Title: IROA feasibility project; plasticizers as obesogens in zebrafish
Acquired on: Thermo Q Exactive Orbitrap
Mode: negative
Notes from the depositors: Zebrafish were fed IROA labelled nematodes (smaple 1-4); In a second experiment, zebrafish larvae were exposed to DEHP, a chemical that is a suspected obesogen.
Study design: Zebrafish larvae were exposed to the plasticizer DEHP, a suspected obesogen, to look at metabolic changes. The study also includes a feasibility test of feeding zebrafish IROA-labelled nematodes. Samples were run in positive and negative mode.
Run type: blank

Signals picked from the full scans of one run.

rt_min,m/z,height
16.28,134.072,1.2e4
16.28,147.067,1.1e4
16.28,144.057,9.2e3
16.28,125.036,9.2e3
16.28,135.068,9.0e3
16.28,186.079,8.9e3
16.28,140.047,8.0e3
16.28,198.078,6.5e3
16.28,146.036,6.2e3
16.28,133.041,5.9e3
16.28,161.047,5.9e3
16.28,184.062,5.6e3
16.28,169.052,5.6e3
16.29,171.067,1.3e4
16.29,149.047,1.2e4
16.29,138.067,1.1e4
16.29,150.067,9.8e3
16.29,175.062,9.3e3
16.29,121.040,8.3e3
16.29,135.056,7.8e3
16.29,177.078,7.4e3
16.29,189.078,7.2e3
16.29,164.047,5.9e3
16.29,125.900,5.6e3
16.30,896.563,1.3e4
16.30,928.381,5.3e3
16.31,180.900,1.3e4
16.31,258.916,1.1e4
16.31,394.889,8.6e3
16.31,138.860,7.4e3
16.31,168.031,6.4e3
16.31,117.029,5.8e3
16.31,126.881,9.0e3
16.31,123.902,9.0e3
16.31,136.910,8.4e3
16.31,220.853,7.7e3
16.31,172.868,7.7e3
16.31,326.903,6.8e3
16.31,102.949,6.0e3
16.31,203.939,5.3e3
